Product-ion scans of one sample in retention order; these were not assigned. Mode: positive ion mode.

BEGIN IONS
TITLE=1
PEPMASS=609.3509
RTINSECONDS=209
135.116 17
177.059 17
207.067 50
289.247 20
301.077 20
307.264 100
308.272 29
325.273 32
327.287 24
607.285 23
END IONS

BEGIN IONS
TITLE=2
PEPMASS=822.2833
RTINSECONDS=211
149.065 15
153.019 17
153.054 25
195.067 33
278.138 20
325.110 15
497.147 100
498.155 47
625.179 15
633.176 23
END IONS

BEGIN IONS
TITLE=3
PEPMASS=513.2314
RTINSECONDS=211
121.062 16
131.082 16
145.043 23
301.074 18
369.161 20
461.711 13
468.228 21
493.199 13
511.215 32
513.232 100
END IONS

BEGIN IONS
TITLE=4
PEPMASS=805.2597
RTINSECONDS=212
85.024 18
147.062 23
153.016 48
195.065 30
281.063 23
311.090 39
479.131 28
497.142 100
498.151 32
563.157 17
END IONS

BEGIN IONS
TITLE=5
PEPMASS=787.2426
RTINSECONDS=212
129.053 16
147.061 35
153.016 28
252.074 19
280.078 18
283.076 16
311.092 100
312.107 17
479.126 94
480.138 18
END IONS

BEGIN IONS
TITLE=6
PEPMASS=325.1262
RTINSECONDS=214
173.014 14
183.121 12
248.134 14
253.137 11
300.139 22
306.137 17
309.225 11
315.146 16
315.205 11
325.130 100
END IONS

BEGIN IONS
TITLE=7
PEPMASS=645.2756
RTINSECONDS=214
207.074 3
242.115 4
299.198 4
328.153 3
335.187 4
376.661 3
379.222 4
483.232 6
643.290 3
645.276 100
END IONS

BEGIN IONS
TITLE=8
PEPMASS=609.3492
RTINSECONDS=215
123.114 36
147.114 17
165.131 15
169.121 18
287.241 22
289.252 53
305.250 18
307.262 100
309.284 14
323.265 22
END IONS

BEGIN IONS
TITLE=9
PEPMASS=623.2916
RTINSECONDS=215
207.136 12
281.176 100
299.186 45
300.193 15
305.250 18
307.270 12
323.258 20
325.275 16
376.665 11
443.246 13
END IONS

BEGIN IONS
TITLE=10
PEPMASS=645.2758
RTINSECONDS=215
133.085 6
201.046 5
243.117 10
285.122 11
303.133 9
314.116 5
483.223 17
616.231 5
643.295 6
645.274 100
END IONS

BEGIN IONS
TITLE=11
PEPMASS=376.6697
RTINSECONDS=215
107.045 5
154.126 4
259.101 6
345.663 6
354.656 51
355.157 12
355.664 12
363.180 5
367.669 5
376.670 100
END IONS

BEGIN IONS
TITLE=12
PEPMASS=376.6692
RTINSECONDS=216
299.173 6
306.128 5
332.142 9
340.660 13
341.161 11
354.656 49
355.155 11
355.655 7
367.659 9
376.669 100
END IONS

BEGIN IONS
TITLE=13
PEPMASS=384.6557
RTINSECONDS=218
105.031 17
117.090 21
175.134 13
193.140 27
252.108 17
330.801 21
333.659 14
367.273 100
369.286 17
383.087 21
END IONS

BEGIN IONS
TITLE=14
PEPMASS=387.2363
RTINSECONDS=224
93.062 3
121.098 4
152.169 3
250.111 3
269.138 3
303.144 3
331.087 4
368.291 3
385.193 4
387.238 100
END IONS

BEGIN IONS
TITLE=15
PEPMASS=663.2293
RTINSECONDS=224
121.099 29
131.084 10
147.078 9
149.094 100
150.094 14
217.054 9
353.081 13
354.085 7
361.087 7
661.343 10
END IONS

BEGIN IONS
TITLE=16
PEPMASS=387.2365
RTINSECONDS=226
226.067 3
233.155 3
253.918 2
269.139 5
284.091 2
293.908 2
296.701 2
325.143 2
367.242 3
387.237 100
END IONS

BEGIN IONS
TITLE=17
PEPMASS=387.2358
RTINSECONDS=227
177.049 6
267.109 7
276.087 6
313.278 6
331.094 10
346.076 7
367.250 7
385.142 7
385.289 9
387.234 100
END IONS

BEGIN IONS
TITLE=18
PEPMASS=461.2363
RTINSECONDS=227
89.056 12
93.064 15
133.082 11
171.115 16
173.099 11
189.130 11
281.177 100
282.174 22
324.068 12
443.227 11
END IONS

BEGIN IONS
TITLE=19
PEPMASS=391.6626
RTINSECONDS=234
265.132 9
279.119 10
280.067 9
283.147 9
286.128 8
291.178 7
305.131 10
376.652 8
383.153 12
391.664 100
END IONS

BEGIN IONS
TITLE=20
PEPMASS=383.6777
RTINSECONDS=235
130.063 5
218.099 4
298.143 4
326.167 3
365.671 3
368.670 8
369.172 4
374.670 12
375.174 8
383.677 100
END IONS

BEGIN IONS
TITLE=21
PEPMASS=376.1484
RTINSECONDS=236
130.062 23
131.072 5
163.015 4
208.041 4
268.099 4
334.151 7
351.135 5
362.160 7
374.159 5
376.149 100
END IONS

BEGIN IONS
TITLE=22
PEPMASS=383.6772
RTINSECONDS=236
130.061 18
131.064 9
270.128 10
326.163 10
340.199 8
341.670 7
360.677 7
374.677 12
382.078 8
383.676 100
END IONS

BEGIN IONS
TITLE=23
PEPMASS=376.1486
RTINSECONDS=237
130.062 37
181.118 7
196.066 7
202.795 6
228.054 5
275.059 5
303.098 5
322.133 8
374.161 7
376.149 100
END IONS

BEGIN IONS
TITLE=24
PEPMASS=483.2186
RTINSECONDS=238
107.047 9
137.130 8
164.068 8
177.103 9
202.113 9
203.099 9
273.137 10
356.105 10
441.272 8
483.219 100
END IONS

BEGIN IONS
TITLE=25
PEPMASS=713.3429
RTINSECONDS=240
125.068 14
129.094 14
142.067 14
171.094 16
231.116 14
401.234 15
594.203 20
615.321 14
685.336 21
713.346 100
END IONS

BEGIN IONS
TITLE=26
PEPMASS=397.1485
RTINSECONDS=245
143.081 9
175.145 12
177.051 9
200.903 13
207.128 9
285.053 10
325.129 12
326.720 9
395.243 11
397.147 100
END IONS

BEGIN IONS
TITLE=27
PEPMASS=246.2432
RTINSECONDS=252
167.215 5
188.917 9
201.015 13
202.216 9
205.117 16
215.023 7
223.009 5
228.235 15
231.080 5
246.245 100
END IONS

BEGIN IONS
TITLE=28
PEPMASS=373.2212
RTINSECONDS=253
119.081 7
158.026 7
177.002 9
237.029 8
291.109 6
293.131 11
318.108 7
325.135 23
333.123 12
373.221 100
END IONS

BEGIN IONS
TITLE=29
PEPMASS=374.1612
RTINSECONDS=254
190.071 23
204.086 23
244.094 39
313.122 27
318.115 21
325.124 85
333.124 100
351.651 23
372.169 22
374.156 91
END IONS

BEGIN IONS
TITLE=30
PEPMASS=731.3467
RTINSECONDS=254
117.065 7
207.060 10
256.158 9
259.081 7
389.132 7
401.207 8
569.310 12
570.334 8
728.423 9
731.348 100
END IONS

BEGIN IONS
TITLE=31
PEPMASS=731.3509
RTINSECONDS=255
207.067 31
358.147 13
419.163 13
516.137 13
560.729 13
570.202 16
570.311 13
571.309 14
729.303 18
731.351 100
END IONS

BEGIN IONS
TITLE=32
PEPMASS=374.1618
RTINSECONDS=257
156.036 12
167.074 12
180.077 14
211.052 12
252.096 49
323.111 13
325.124 100
325.653 17
333.121 25
374.160 22
END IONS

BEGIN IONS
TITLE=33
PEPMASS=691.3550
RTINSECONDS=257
133.105 16
163.054 19
195.136 17
237.092 16
269.173 100
349.239 26
373.206 15
431.225 20
511.292 16
532.108 15
END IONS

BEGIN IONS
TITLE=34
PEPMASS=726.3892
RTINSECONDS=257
157.049 22
195.143 33
207.215 22
229.136 24
255.162 36
269.175 100
270.185 25
349.240 54
367.253 50
511.304 25
END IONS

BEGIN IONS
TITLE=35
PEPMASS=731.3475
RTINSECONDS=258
150.089 10
156.037 10
161.093 10
199.110 10
207.070 14
221.084 34
269.159 10
342.139 12
347.071 11
731.347 100
END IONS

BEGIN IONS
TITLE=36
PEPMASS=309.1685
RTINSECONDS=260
91.047 7
117.087 14
205.154 8
209.033 11
233.035 13
233.233 10
243.103 9
273.962 9
307.191 12
309.167 100
END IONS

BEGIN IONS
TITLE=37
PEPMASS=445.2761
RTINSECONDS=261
175.135 3
219.099 4
243.092 4
344.108 3
354.695 5
374.158 3
401.192 4
413.079 4
430.217 3
445.280 100
END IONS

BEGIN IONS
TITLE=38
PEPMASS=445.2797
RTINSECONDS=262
99.072 2
133.082 2
207.064 2
247.002 2
263.017 3
337.134 3
386.681 3
388.169 2
415.247 2
445.280 100
END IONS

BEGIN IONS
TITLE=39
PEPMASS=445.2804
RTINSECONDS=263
146.099 2
252.096 3
279.177 3
296.106 3
315.182 4
375.153 3
394.162 2
443.243 5
443.267 5
445.280 100
END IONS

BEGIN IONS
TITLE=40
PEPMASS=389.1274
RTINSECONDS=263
149.023 4
197.006 19
239.116 5
299.058 5
341.068 11
359.076 73
360.077 8
374.103 13
375.094 5
389.124 100
END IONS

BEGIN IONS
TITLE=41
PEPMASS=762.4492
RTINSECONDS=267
133.079 21
296.878 19
326.149 16
327.208 23
479.364 100
480.365 23
497.368 45
498.374 32
723.427 38
762.449 90
END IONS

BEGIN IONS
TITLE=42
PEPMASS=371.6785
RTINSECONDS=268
257.108 9
278.143 6
279.124 10
326.664 8
327.651 24
328.149 7
340.662 12
349.670 13
362.669 9
371.676 100
END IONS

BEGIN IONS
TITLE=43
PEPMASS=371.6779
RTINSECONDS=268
193.090 5
202.107 6
253.130 8
279.148 7
319.141 5
329.100 6
343.079 44
344.087 6
363.175 6
371.678 100
END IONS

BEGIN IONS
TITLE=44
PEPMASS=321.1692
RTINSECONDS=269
103.067 9
145.097 8
181.995 15
212.996 12
242.165 9
243.121 10
252.123 11
299.053 8
319.076 6
321.167 100
END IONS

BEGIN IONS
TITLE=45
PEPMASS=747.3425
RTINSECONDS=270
239.173 13
343.085 39
357.094 13
373.130 100
374.121 15
374.146 23
375.133 18
523.450 14
563.226 13
747.342 33
END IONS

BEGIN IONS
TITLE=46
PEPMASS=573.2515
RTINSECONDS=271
99.038 3
167.071 3
201.070 3
308.269 3
323.151 3
384.355 3
455.882 5
483.149 3
570.294 6
573.252 100
END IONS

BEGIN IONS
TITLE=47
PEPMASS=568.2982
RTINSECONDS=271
99.040 100
107.091 16
175.071 15
232.136 17
303.141 16
406.493 16
478.579 20
487.261 21
560.237 18
568.294 48
END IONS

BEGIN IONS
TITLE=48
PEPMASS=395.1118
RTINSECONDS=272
123.114 8
137.120 7
223.108 7
265.050 8
278.081 8
346.162 10
366.061 8
393.209 8
393.232 10
395.114 100
END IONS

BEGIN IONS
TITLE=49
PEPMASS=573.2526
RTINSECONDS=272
233.178 12
282.157 15
340.065 12
376.978 14
440.417 13
552.133 12
569.970 13
570.286 26
570.327 15
573.256 100
END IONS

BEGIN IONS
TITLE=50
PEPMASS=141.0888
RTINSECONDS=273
81.066 100
81.083 18
85.060 11
109.063 61
110.899 5
127.072 14
141.089 98
END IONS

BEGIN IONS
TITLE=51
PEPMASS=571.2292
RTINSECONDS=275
117.067 11
147.052 4
159.115 24
160.118 3
177.125 8
305.165 4
323.175 16
324.185 5
569.304 4
571.228 100
END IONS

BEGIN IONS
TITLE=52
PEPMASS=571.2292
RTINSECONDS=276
85.025 4
117.065 5
127.036 5
159.113 15
177.127 8
187.115 4
305.164 6
323.175 22
569.299 17
571.229 100
END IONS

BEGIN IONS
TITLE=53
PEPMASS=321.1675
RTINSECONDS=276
130.997 12
149.014 6
159.123 8
221.176 7
231.951 9
249.148 8
273.973 8
285.185 5
305.171 4
321.170 100
END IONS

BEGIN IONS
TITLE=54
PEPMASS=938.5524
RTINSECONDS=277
133.083 27
177.112 13
265.168 30
488.665 12
655.455 20
673.467 23
674.466 17
899.513 25
935.440 15
938.553 100
END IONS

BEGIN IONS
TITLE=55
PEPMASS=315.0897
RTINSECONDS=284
169.062 7
181.065 6
223.134 10
254.056 28
282.050 32
283.053 8
297.082 6
299.053 8
300.059 11
315.086 100
END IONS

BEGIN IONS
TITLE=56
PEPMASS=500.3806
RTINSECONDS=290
115.076 15
117.090 27
175.129 34
233.164 13
261.017 13
291.220 30
309.233 18
483.361 100
484.355 34
500.384 87
END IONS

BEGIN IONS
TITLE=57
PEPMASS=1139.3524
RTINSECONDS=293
365.063 4
395.112 100
396.116 17
767.233 20
768.233 8
END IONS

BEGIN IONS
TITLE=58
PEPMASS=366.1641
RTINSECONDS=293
101.054 25
107.082 27
172.003 27
195.016 26
197.024 23
309.124 29
311.067 26
335.053 45
357.157 100
358.070 29
END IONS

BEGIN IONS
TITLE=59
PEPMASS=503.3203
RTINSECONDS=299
149.006 4
173.133 4
250.112 3
261.089 4
297.876 3
329.193 4
341.035 5
350.083 3
454.557 4
503.320 100
END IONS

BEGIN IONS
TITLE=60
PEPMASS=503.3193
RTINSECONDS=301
117.088 5
142.062 7
227.108 5
361.895 5
380.917 5
395.766 5
435.932 6
443.664 5
501.102 6
503.319 100
END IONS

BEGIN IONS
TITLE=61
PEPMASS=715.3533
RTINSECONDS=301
231.057 13
333.250 9
347.096 11
352.132 10
446.892 11
507.129 8
633.353 9
683.768 14
712.875 11
715.361 100
END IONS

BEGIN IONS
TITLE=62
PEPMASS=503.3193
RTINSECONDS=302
89.050 70
234.183 72
309.039 63
347.184 72
370.183 57
382.163 54
385.215 54
388.173 100
411.136 61
462.959 59
END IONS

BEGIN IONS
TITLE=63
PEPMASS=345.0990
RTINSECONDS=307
286.039 9
287.063 11
301.067 8
312.063 6
315.055 16
316.050 11
327.206 11
329.068 7
330.075 18
345.103 100
END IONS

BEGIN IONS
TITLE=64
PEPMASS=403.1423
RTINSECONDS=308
183.029 21
211.023 15
226.043 13
241.072 61
330.091 9
359.098 12
373.088 29
374.104 11
385.266 10
403.143 100
END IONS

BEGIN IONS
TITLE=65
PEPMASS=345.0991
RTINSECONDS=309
131.005 13
152.065 6
295.063 13
297.030 8
301.025 8
315.053 13
327.198 6
329.043 11
330.072 17
345.104 100
END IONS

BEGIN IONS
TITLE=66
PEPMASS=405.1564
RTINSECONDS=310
172.857 13
177.056 13
193.034 16
211.031 16
212.032 16
227.058 16
241.070 100
242.070 24
403.150 31
405.159 82
END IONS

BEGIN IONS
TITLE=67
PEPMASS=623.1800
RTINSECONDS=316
287.143 15
296.065 15
300.872 14
371.063 14
386.044 14
393.063 32
401.069 100
408.832 18
579.119 16
623.173 78
END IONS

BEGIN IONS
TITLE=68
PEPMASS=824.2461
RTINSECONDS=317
395.075 18
396.081 3
410.099 9
425.123 100
426.123 14
END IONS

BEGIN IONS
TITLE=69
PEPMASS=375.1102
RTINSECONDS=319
327.055 17
342.078 7
345.015 7
345.063 44
346.063 7
360.087 7
361.090 8
373.122 8
373.254 53
375.111 100
END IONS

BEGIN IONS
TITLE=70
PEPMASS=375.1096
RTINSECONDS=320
84.078 14
169.017 12
254.049 17
279.085 12
303.065 11
343.084 19
345.061 35
370.847 12
373.268 44
375.112 100
END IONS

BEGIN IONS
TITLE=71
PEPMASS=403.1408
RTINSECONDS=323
147.115 11
183.031 7
218.855 7
230.049 7
273.151 7
359.112 7
373.093 55
374.093 27
375.098 11
403.142 100
END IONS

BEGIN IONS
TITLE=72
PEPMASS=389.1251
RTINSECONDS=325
239.074 4
283.074 3
313.096 4
325.007 4
329.069 5
331.084 8
356.089 11
359.075 5
374.112 4
389.126 100
END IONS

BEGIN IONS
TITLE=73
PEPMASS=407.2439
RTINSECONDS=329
145.122 14
211.140 12
215.017 14
246.002 11
290.130 13
335.668 14
343.924 14
360.098 13
405.196 12
407.240 100
END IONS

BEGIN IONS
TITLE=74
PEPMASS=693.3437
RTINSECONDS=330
93.066 11
193.118 11
234.937 10
274.191 11
285.169 15
349.192 12
385.997 11
425.142 11
579.214 10
693.345 100
END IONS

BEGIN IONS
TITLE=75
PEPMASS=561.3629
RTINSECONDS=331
170.997 6
208.057 10
230.896 6
241.077 7
275.103 6
351.254 19
363.044 7
371.009 6
407.126 6
561.359 100
END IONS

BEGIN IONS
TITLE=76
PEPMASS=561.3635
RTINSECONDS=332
117.089 5
230.246 8
269.074 8
287.915 5
336.080 5
342.033 7
455.141 7
515.367 5
541.232 5
561.359 100
END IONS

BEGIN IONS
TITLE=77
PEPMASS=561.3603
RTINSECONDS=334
187.112 7
255.965 9
314.004 6
327.213 6
478.878 9
481.805 7
536.516 9
539.178 8
559.338 8
561.366 100
END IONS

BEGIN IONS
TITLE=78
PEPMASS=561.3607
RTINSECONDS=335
315.230 8
328.909 8
383.269 8
386.884 8
387.097 11
401.214 8
447.051 10
521.148 10
559.356 8
561.364 100
END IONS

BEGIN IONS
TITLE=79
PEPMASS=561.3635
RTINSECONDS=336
85.029 11
169.020 16
199.046 15
229.007 14
250.979 11
516.552 13
523.177 13
547.336 12
559.772 15
561.363 100
END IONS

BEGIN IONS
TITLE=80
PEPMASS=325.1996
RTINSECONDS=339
185.151 8
186.104 9
191.112 5
197.129 5
210.122 7
219.022 14
230.075 9
320.961 7
323.148 100
325.202 88
END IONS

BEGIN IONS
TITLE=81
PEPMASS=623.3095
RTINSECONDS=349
245.942 4
323.095 3
323.147 100
324.149 22
539.997 3
605.362 5
620.438 5
621.423 32
END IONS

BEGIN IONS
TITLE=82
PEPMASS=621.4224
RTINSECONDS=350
133.100 6
280.160 8
314.712 6
323.146 63
324.152 21
325.148 11
333.209 6
478.441 7
512.058 6
621.423 100
END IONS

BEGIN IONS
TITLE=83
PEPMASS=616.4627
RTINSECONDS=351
117.088 21
175.130 48
291.201 25
367.280 21
388.983 20
407.299 39
573.154 26
599.438 70
600.439 25
616.470 100
END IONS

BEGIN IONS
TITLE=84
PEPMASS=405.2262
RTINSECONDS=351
97.023 55
257.057 47
259.124 79
269.184 51
331.171 47
331.867 57
344.893 74
347.156 55
356.080 60
373.095 100
END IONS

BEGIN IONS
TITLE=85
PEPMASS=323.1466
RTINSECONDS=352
147.066 7
149.003 6
171.111 8
233.072 9
236.966 9
276.958 8
295.120 8
321.128 5
321.205 9
323.149 100
END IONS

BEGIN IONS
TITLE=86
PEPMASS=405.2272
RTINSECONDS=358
274.054 15
282.103 14
315.092 14
328.960 22
345.027 16
375.071 68
389.080 17
390.091 30
403.145 24
405.229 100
END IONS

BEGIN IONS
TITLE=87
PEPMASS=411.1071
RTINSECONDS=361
135.114 6
241.886 6
281.185 9
297.181 5
361.026 9
364.050 10
395.069 7
397.035 6
401.113 7
411.110 100
END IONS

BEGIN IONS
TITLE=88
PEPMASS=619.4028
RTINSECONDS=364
178.977 7
221.139 7
241.073 6
288.009 6
321.205 8
487.503 7
491.294 6
518.663 8
616.461 6
619.409 100
END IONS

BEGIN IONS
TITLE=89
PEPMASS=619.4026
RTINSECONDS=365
117.080 6
121.055 7
219.137 7
222.880 6
458.895 7
477.298 6
520.767 8
526.514 6
543.039 8
619.406 100
END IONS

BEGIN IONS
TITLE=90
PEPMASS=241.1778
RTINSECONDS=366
81.028 100
132.986 8
139.071 19
142.054 11
143.060 6
153.087 14
154.097 5
183.135 8
204.867 7
213.079 6
END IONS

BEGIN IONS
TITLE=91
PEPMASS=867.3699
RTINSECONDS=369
147.043 11
233.199 11
435.164 11
453.166 100
453.205 17
454.169 31
455.130 13
597.355 11
642.107 11
791.739 18
END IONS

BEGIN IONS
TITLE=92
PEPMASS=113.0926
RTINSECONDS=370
90.008 4
90.941 8
93.015 16
95.081 26
108.954 5
113.092 100
END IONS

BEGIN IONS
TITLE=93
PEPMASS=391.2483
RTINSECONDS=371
123.004 7
158.033 7
197.005 6
331.095 8
356.091 8
359.070 10
366.188 8
374.110 12
389.128 39
391.249 100
END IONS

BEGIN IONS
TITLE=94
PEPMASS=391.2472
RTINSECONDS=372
177.115 11
199.127 9
214.061 9
233.941 8
328.104 13
343.088 16
359.078 19
389.125 40
389.244 12
391.249 100
END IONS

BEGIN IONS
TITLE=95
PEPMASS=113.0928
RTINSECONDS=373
88.995 10
90.943 12
94.065 8
95.084 28
99.014 5
100.936 4
100.992 10
113.091 100
END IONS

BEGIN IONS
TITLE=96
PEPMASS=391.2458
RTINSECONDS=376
168.998 11
247.026 9
311.979 9
312.075 9
331.085 14
343.076 9
353.136 11
359.068 13
389.122 71
391.245 100
END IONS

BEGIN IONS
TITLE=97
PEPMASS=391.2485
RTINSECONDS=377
167.053 6
182.022 6
285.085 6
331.102 6
341.077 10
347.159 5
361.104 7
381.181 6
389.123 32
391.247 100
END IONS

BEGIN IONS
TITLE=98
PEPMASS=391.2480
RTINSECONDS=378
197.996 9
284.039 9
321.244 10
322.914 7
330.961 10
331.076 10
359.080 13
361.087 8
389.128 89
391.246 100
END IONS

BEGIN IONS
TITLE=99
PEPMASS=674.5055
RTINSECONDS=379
175.128 34
199.160 17
206.980 20
302.108 16
377.236 18
478.152 24
557.456 18
657.490 32
658.484 34
674.511 100
END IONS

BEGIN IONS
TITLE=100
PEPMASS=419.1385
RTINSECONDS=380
91.050 9
163.070 10
165.057 12
199.038 9
308.948 18
359.068 9
373.061 9
389.078 12
404.111 14
419.133 100
END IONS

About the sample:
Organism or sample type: Citrus sinensis
Instrument: maXis 4G
Study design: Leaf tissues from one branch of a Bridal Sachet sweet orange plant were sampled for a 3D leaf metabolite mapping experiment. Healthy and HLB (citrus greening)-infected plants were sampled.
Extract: ethanol (100%)
Material: leaf
Data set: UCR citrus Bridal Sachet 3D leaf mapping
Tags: citrus, orange, HLB, greening, leaf
